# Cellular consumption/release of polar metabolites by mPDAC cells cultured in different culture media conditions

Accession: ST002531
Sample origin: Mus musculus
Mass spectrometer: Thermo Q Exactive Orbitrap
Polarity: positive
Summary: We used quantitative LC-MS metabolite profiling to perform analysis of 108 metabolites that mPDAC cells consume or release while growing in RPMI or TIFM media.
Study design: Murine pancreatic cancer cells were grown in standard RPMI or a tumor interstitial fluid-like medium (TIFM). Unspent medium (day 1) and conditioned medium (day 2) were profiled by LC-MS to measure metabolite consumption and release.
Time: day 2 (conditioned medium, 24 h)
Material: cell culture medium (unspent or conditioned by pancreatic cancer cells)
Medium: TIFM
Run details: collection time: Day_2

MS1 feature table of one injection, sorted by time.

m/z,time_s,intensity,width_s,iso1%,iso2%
454.420,311,1.5e5,16,-,-
250.890,311,1.4e5,17,-,-
89.217,311,1.3e5,12,-,-
107.608,311,1.3e5,13,-,-
394.354,311,1.2e5,48,-,-
99.043,311,1.2e5,14,-,-
152.023,311,1.2e5,8,-,-
197.555,311,1.2e5,17,-,-
173.115,311,1.1e5,10,-,-
469.812,311,1.1e5,33,-,-
312.402,311,1.0e5,19,-,-
172.093,311,9.7e4,17,-,-
98.808,311,9.3e4,6,-,-
81.562,311,6.5e4,18,-,-
114.060,312,6.1e5,16,-,-
114.056,312,5.6e5,10,-,-
114.075,312,4.6e5,16,-,-
424.013,312,3.4e5,11,-,-
95.061,312,3.2e5,118,-,-
184.097,312,3.2e5,18,-,-
166.073,312,2.9e5,21,-,-
218.176,312,2.4e5,27,-,-
366.153,312,2.3e5,13,-,-
117.091,312,2.2e5,7,-,-
158.112,312,1.6e5,14,-,-
400.888,312,1.5e5,35,-,-
117.098,312,1.5e5,7,-,-
440.386,312,1.3e5,66,-,-
271.361,312,1.3e5,17,-,-
117.074,312,1.2e5,11,-,-
322.911,312,1.1e5,25,-,-
407.266,312,1.1e5,16,-,-
117.103,312,1.1e5,13,-,-
341.255,312,9.2e4,12,-,-
151.097,312,8.6e4,33,-,-
313.177,314,2.3e5,106,-,-
177.075,314,1.7e5,14,-,-
115.073,314,1.6e5,13,-,-
109.124,314,1.5e5,13,-,-
251.131,314,1.5e5,26,-,-
154.045,314,1.5e5,30,-,-
243.104,314,1.0e5,20,-,-
89.079,314,7.6e4,30,-,-
74.540,314,6.6e4,8,-,-
115.123,315,1.3e5,8,-,-
208.128,316,1.2e5,51,-,-
468.391,316,1.1e5,20,-,-
174.149,316,9.7e4,8,-,-
424.364,316,9.4e4,43,-,-
221.116,316,8.1e4,6,-,-
242.101,317,7.1e5,27,-,-
129.066,317,1.1e5,30,-,-
278.249,317,5.9e4,7,-,-
358.155,318,1.5e5,11,-,-
240.171,318,7.7e4,6,-,-
638.054,319,1.4e5,10,-,-
227.085,319,1.3e5,14,-,-
824.702,319,1.2e5,13,-,-
146.118,319,9.1e4,18,-,-
161.096,319,8.9e4,29,-,-
328.174,319,6.9e4,8,-,-
166.079,321,7.8e5,6,-,-
244.064,321,1.7e5,19,-,-
127.123,321,1.1e5,17,-,-
250.044,321,9.5e4,12,-,-
304.301,321,8.3e4,8,-,-
245.096,322,6.3e5,17,23,-
198.088,322,4.7e5,16,15,-
153.142,322,2.8e5,13,-,-
103.054,322,2.0e5,8,-,-
212.128,322,8.6e4,11,-,-
392.289,322,8.0e4,29,-,-
204.124,322,7.9e4,26,-,-
135.123,322,6.8e4,11,-,-
133.063,322,6.6e4,6,-,-
168.123,322,6.1e4,10,-,-
166.105,323,4.2e5,7,-,-
210.051,323,2.5e5,19,-,-
158.118,323,2.3e5,11,-,-
354.337,323,2.0e5,10,-,-
77.039,323,1.3e5,5,-,-
332.186,323,1.1e5,36,-,-
172.076,323,1.0e5,20,-,-
200.129,323,9.1e4,10,-,-
318.156,323,9.0e4,18,-,-
199.108,323,6.8e4,8,-,-
506.438,323,6.3e4,12,-,-
136.097,323,5.9e4,11,-,-
191.165,323,5.6e4,10,-,-
109.254,323,5.0e4,10,-,-
166.108,324,3.4e5,11,-,-
166.098,324,2.5e5,8,-,-
410.175,324,2.4e5,11,-,-
454.121,324,1.7e5,13,-,-
166.055,324,1.5e5,7,-,-
253.196,324,1.0e5,17,-,-
822.687,324,8.3e4,12,-,-
310.238,324,7.4e4,30,-,-
188.463,324,7.2e4,8,-,-
226.108,324,6.8e4,13,-,-
